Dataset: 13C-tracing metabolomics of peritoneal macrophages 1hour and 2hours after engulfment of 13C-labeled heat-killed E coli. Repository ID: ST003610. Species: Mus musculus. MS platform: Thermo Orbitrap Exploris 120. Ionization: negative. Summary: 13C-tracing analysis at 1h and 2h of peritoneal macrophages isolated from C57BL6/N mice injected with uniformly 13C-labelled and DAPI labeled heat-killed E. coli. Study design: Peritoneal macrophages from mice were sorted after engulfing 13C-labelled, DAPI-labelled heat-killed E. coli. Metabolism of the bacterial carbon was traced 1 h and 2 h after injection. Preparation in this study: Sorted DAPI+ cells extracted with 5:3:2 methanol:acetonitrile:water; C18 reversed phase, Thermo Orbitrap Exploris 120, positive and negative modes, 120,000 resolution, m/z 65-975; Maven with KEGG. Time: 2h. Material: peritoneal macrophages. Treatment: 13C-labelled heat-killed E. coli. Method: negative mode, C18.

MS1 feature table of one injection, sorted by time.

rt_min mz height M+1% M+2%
0.65 125.022 6.6e4 - -
0.65 184.059 2.7e5 - -
0.65 85.029 2.0e5 - -
0.65 111.009 1.9e5 - -
0.65 191.020 8.6e4 - -
0.65 205.035 6.8e4 - -
0.65 233.030 6.3e4 - -
0.66 129.019 2.9e5 - -
0.66 135.031 2.9e5 - -
0.66 187.098 2.8e5 - -
0.66 198.075 2.6e5 - -
0.66 219.015 2.6e5 - -
0.66 142.999 2.2e5 - -
0.66 203.092 1.9e5 - -
0.66 217.119 1.6e5 - -
0.66 230.047 1.1e5 - -
0.66 111.020 8.5e4 - -
0.66 187.109 8.4e4 - -
0.66 130.087 3.7e5 - -
0.66 101.934 1.0e5 - -
0.66 182.046 8.7e4 - -
0.67 181.072 3.7e5 - -
0.67 316.984 2.6e5 - -
0.67 212.090 1.5e5 - -
0.67 414.962 1.0e5 - -
0.67 248.960 9.7e4 - -
0.67 194.989 4.1e5 - -
0.67 234.981 1.7e5 - -
0.67 121.030 1.4e5 - -
0.67 312.095 9.3e4 - -
0.67 562.936 8.4e4 - -
0.67 482.949 5.8e4 - -
0.67 600.934 5.3e4 - -
0.68 84.991 3.4e5 - -
0.68 398.988 1.3e5 - -
0.68 317.977 8.9e4 30 -
0.68 344.958 5.7e4 - -
0.68 466.917 5.5e4 - -
0.68 518.931 5.4e4 - -
0.68 152.978 1.0e5 - -
0.68 400.946 6.6e4 - -
0.69 126.965 5.3e5 - -
0.69 78.919 4.5e5 - -
0.69 89.024 3.7e5 - -
0.69 166.994 3.5e5 - -
0.69 246.981 1.3e5 - -
0.69 382.956 1.2e5 - -
0.69 548.921 9.3e4 - -
0.69 131.944 8.8e4 - -
0.69 480.933 8.1e4 - -
0.69 398.930 7.7e4 - -
0.69 179.056 4.5e5 - -
0.69 84.991 4.3e5 - -
0.69 115.921 3.6e5 - -
0.69 332.958 1.2e5 - -
0.69 328.984 9.7e4 - -
0.69 368.940 8.0e4 - -
0.69 450.944 7.6e4 - -
0.69 384.973 7.5e4 - -
0.70 302.969 1.3e5 - -
0.70 262.955 7.5e4 - -
0.70 316.927 6.8e4 - -
0.70 120.032 3.2e5 - -
0.70 232.966 2.0e5 - -
0.70 248.939 1.1e5 - -
0.70 220.965 5.6e4 - -
0.70 166.994 3.7e5 - -
0.70 129.976 6.6e4 - -
0.71 115.921 3.2e5 - -
0.71 314.969 1.3e5 - -
0.71 300.953 1.0e5 - -
0.71 330.943 7.1e4 - -
0.71 97.041 6.9e4 - -
0.71 218.950 1.2e5 - -
0.71 284.991 7.3e4 - -
0.71 234.924 7.2e4 - -
0.72 286.937 5.6e4 - -
0.72 384.914 5.3e4 - -
0.72 132.923 8.6e4 - -
0.72 204.971 6.2e4 - -
0.73 302.963 7.3e4 - -
0.73 159.939 1.6e5 - -
0.73 94.981 1.0e5 - -
0.73 161.936 6.8e4 - -
0.73 190.955 6.3e4 - -
0.74 238.913 6.9e4 - -
0.74 162.931 5.4e4 - -
0.74 226.996 8.3e4 - -
0.74 290.945 6.3e4 - -
0.74 134.895 1.3e5 - -
0.75 195.906 1.1e5 13 -
0.75 118.927 5.8e4 - -
0.75 201.026 1.0e5 - -
0.76 103.040 3.2e5 - -
0.76 117.929 2.3e5 - -
0.76 114.934 1.0e5 - -
0.76 202.987 4.3e5 - -
0.77 187.010 8.6e4 - -
0.77 112.986 3.7e5 - -
0.79 118.927 5.4e4 - -
